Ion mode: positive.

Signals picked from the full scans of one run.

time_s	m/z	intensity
672	142.962	7.2e0
672	143.962	2.6e1
672	469.248	1.5e1
673	112.520	2.2e1
673	452.255	1.7e1
673	113.019	2.2e1
673	117.963	1.8e1
674	579.299	5.1e1
674	633.214	1.8e1
674	102.092	1.3e1
674	596.332	8.0e0
674	178.994	7.1e0
674	632.211	1.6e1
675	505.262	3.8e1
675	143.964	3.0e1
675	558.184	1.8e1
675	497.320	1.6e1
675	101.070	9.1e0
676	139.988	3.8e1
676	143.003	1.0e1
677	113.968	5.8e1
677	579.289	5.7e1
677	241.894	1.9e1
677	158.001	8.1e0
678	632.196	1.3e1
678	171.999	7.3e0
678	111.522	3.3e1
678	112.517	1.5e1
678	561.271	1.1e1
679	243.894	1.5e1
680	354.285	1.2e1
680	101.079	1.1e1
680	102.094	8.0e0
680	130.968	2.4e1
680	412.219	1.2e1
680	354.270	1.1e1
681	139.993	4.0e1
681	619.261	1.3e1
682	353.279	5.6e1
682	333.254	1.7e1
682	112.966	1.5e1
682	140.959	8.5e0
683	154.995	1.6e1
683	101.507	8.1e0
683	140.996	2.4e1
683	159.970	8.1e0
683	185.987	8.1e0
684	143.965	3.1e1
685	110.020	4.5e1
685	115.967	3.2e1
685	635.213	2.7e1
685	184.986	2.5e1
685	637.209	2.1e1
685	507.283	2.0e1
685	338.282	8.1e0
685	101.077	7.1e0
686	532.350	1.3e1
686	100.015	1.3e1
686	171.998	8.0e0
686	561.189	1.1e1
687	523.301	2.6e1
687	102.098	9.1e0
687	529.262	7.2e0
689	487.256	2.9e1
689	241.886	2.6e1
689	482.339	1.4e1
689	479.311	3.7e1
689	169.984	9.1e0
690	130.970	2.8e1
691	115.969	3.3e1
691	100.013	9.1e0
691	165.993	1.3e1
691	112.967	1.1e1
692	479.301	5.5e1
692	182.986	2.5e1
692	145.955	1.7e1
694	114.968	1.0e1
694	101.012	9.1e0
694	142.994	8.1e0
695	333.251	3.1e1
695	469.243	2.9e1
695	354.279	2.0e1
695	101.073	1.1e1
695	563.199	1.0e1
695	635.199	7.1e0
696	182.981	3.1e1
696	117.967	1.2e1
696	337.284	3.3e1
696	529.264	1.5e1
696	580.309	9.1e0
696	101.510	8.1e0
697	138.982	9.1e0
697	561.200	8.3e0
698	651.220	7.1e0
700	143.965	3.5e1
700	159.970	1.2e1
700	171.153	8.1e0
700	111.520	3.8e1
700	184.991	2.6e1
700	144.976	8.1e0
701	139.987	4.7e1
701	114.976	1.0e1
701	243.887	1.2e1
702	128.954	3.6e1
702	186.969	3.5e1
702	111.982	1.5e1
702	140.954	8.1e0
702	619.305	7.1e0
702	100.016	1.3e1
703	102.093	1.4e1
703	143.964	4.1e1
703	241.893	2.5e1
703	140.997	2.4e1
703	101.075	1.3e1
703	144.985	1.0e1
704	258.899	1.1e1
705	130.968	2.6e1
706	337.280	4.6e1
706	142.992	9.9e0
706	101.512	8.8e0
706	139.992	5.1e1
706	597.316	3.0e1
707	241.890	2.3e1
708	114.974	9.7e0
708	598.316	1.4e1
709	489.282	1.2e1
709	113.018	2.2e1
709	243.888	1.1e1
709	182.187	7.1e0
710	158.007	1.3e1
710	184.990	3.8e1
710	143.960	3.3e1
711	115.968	3.5e1
711	154.972	1.4e1
711	102.089	1.0e1
711	159.970	9.1e0
712	112.520	2.3e1
712	100.016	2.0e1
713	433.242	1.2e1
713	147.971	8.1e0
714	115.965	2.3e1
714	101.509	9.1e0
714	143.964	4.3e1
714	100.011	1.3e1
715	130.970	2.3e1
715	165.987	1.3e1
715	169.979	1.1e1
715	572.436	1.8e1
715	415.315	1.3e1
715	125.969	1.1e1
716	616.474	1.3e1
716	258.899	1.0e1
716	496.358	1.8e1
716	529.421	9.1e0
717	243.894	1.4e1
717	138.973	7.1e0
718	441.375	2.0e1
718	498.396	1.4e1
718	140.952	1.1e1
718	424.365	4.7e1
718	139.022	8.1e0
719	396.339	4.8e1
719	410.357	3.8e1
719	128.957	2.8e1
719	223.992	1.4e1
719	111.981	1.3e1
719	660.504	1.1e1
719	115.969	3.6e1
719	397.352	1.3e1
720	366.331	4.5e1
720	616.464	1.8e1
720	415.227	1.0e1
720	111.522	3.8e1
720	182.973	3.0e1
720	113.017	2.1e1
720	159.967	1.2e1
721	394.353	1.4e1
721	124.964	8.3e0
721	621.422	7.1e0
722	572.446	2.6e1
722	158.007	1.6e1
723	112.520	2.9e1
724	511.406	1.7e1
724	528.424	5.1e1
724	185.991	7.1e0
725	454.303	5.6e1
725	415.307	2.6e1
725	467.372	2.5e1
725	512.415	1.5e1
725	446.324	1.3e1
725	128.954	2.9e1
725	100.016	1.5e1
726	313.239	3.4e1
726	411.353	1.5e1
726	468.392	4.2e1
726	423.340	3.9e1
726	112.520	2.1e1
726	322.302	2.0e1
727	291.259	3.4e1
727	115.966	2.8e1
727	140.995	2.5e1
727	145.954	1.7e1
727	140.962	1.0e1
727	109.522	7.1e0
727	415.315	2.6e1
728	445.323	4.7e1
728	402.297	2.4e1
728	371.284	2.2e1
728	367.334	1.2e1
728	438.393	1.1e1
728	114.014	8.1e0
728	143.964	3.6e1
729	184.987	4.2e1
729	100.013	1.3e1
729	101.009	9.1e0
729	144.981	1.0e1
729	142.995	9.1e0
730	327.271	1.6e1
730	436.297	8.1e0
730	243.887	2.0e1
730	455.306	1.7e1
730	159.969	1.1e1
730	101.508	8.1e0
731	277.194	3.4e1
731	117.960	2.0e1
732	186.969	3.7e1
732	523.354	2.7e1
732	459.348	1.0e1
732	195.995	8.1e0
733	158.963	5.2e1
733	111.521	4.2e1
733	223.996	1.4e1
733	125.969	1.0e1
733	112.958	9.7e0
733	130.968	2.1e1
733	111.983	1.3e1
734	394.366	1.4e1
734	542.427	9.1e0
734	102.507	7.1e0
734	114.017	9.1e0
735	158.967	5.9e1
735	186.964	2.8e1
735	156.990	1.0e1
735	169.984	9.1e0
736	102.094	1.1e1
736	145.959	2.1e1
736	101.073	1.6e1
736	410.361	1.2e1
737	142.997	9.1e0
737	178.993	7.8e0
737	349.298	1.5e1
738	335.273	1.8e1
738	472.391	9.1e0
738	165.989	2.2e1
738	169.974	8.8e0
738	357.263	7.1e0
740	113.018	2.8e1
740	223.989	1.6e1
740	101.069	1.6e1
740	142.992	1.3e1
740	394.356	8.6e0
740	153.986	9.1e0
740	158.004	9.1e0
740	114.017	8.5e0
740	201.002	8.1e0
741	140.996	2.7e1
741	243.894	1.7e1
741	156.991	1.5e1
741	130.971	1.4e1
741	184.990	4.8e1
741	137.963	1.3e1
742	169.982	1.1e1
742	186.975	3.7e1
742	335.271	2.0e1
742	100.016	1.7e1
743	139.994	5.7e1
743	112.521	1.9e1
744	101.013	8.1e0
744	113.515	1.0e1
744	163.995	1.0e1
746	184.986	4.5e1
746	126.972	9.1e0
747	184.990	3.7e1
748	313.918	7.4e0
748	124.968	7.4e0
749	101.510	1.0e1
749	556.445	1.5e1
750	102.092	1.1e1
750	182.194	8.1e0
751	512.418	1.4e1
751	146.983	7.9e0
752	102.508	8.1e0
752	110.522	1.0e1
752	517.361	9.1e0
753	184.989	4.2e1
753	125.972	1.2e1
753	101.071	1.2e1
753	124.964	9.1e0
753	380.324	8.1e0
754	158.002	1.3e1
754	143.965	4.7e1
754	522.373	4.4e1
754	114.019	9.1e0
755	115.968	3.5e1
755	243.890	2.3e1
755	158.009	1.3e1
755	100.014	2.4e1
755	165.992	1.9e1
755	159.978	9.1e0
756	141.987	3.6e1
756	101.011	1.1e1
756	429.334	1.5e1
757	556.450	1.6e1
758	149.024	2.3e1
758	100.967	9.0e0
759	429.320	2.7e1
759	284.911	1.2e1
759	144.991	1.1e1
760	112.519	2.8e1
760	117.965	1.0e1
761	243.894	2.8e1
761	156.995	1.4e1
761	114.022	8.1e0
761	103.962	8.1e0
761	130.970	1.7e1
762	128.954	1.5e1
762	126.970	8.5e0
763	158.965	4.8e1
763	223.992	1.4e1
763	142.989	1.3e1
764	108.969	8.2e0
764	141.962	5.7e1
764	145.958	1.8e1
764	407.341	1.6e1
765	141.988	3.0e1
765	125.970	1.4e1
765	155.000	1.2e1
765	473.361	2.0e1
766	143.963	4.3e1
766	182.974	3.3e1
767	385.294	2.1e1
767	185.985	8.0e0
767	429.331	3.5e1
767	182.200	7.1e0
768	138.988	1.4e1
768	149.026	1.1e1
768	243.886	2.7e1
768	223.996	1.4e1
768	125.965	1.0e1
769	451.364	1.3e1
769	114.020	9.1e0
770	184.989	4.7e1
770	112.966	1.8e1
771	165.989	2.0e1
771	159.975	1.3e1
771	386.289	7.1e0
771	117.964	1.5e1
771	182.189	8.0e0
772	158.966	3.7e1
772	156.989	1.2e1
772	149.030	1.1e1
773	112.521	2.9e1
773	100.011	1.5e1
773	109.521	7.1e0
774	337.278	4.3e1
774	128.955	2.0e1
774	313.904	8.1e0
775	101.012	1.2e1
775	242.886	8.1e0
776	111.982	1.0e1
776	337.284	5.0e1
776	385.297	3.0e1
776	341.285	1.0e1
776	101.968	8.1e0
776	149.034	8.1e0
777	223.993	1.8e1
777	380.346	1.2e1
778	363.311	1.4e1
778	100.961	9.1e0
779	619.448	7.1e0
779	111.525	4.6e1
779	101.077	1.6e1
780	241.889	2.6e1
781	113.970	3.6e1
781	140.997	3.2e1
781	145.958	1.8e1
781	182.972	4.3e1
782	512.418	8.1e0
783	115.968	3.7e1
783	565.223	1.0e1
783	510.347	8.1e0
783	338.298	2.1e1
783	364.342	1.4e1
784	509.297	1.6e1
784	165.988	1.9e1
785	101.073	1.8e1
785	112.963	1.4e1
785	111.983	1.2e1
785	614.481	8.1e0
785	380.349	7.1e0
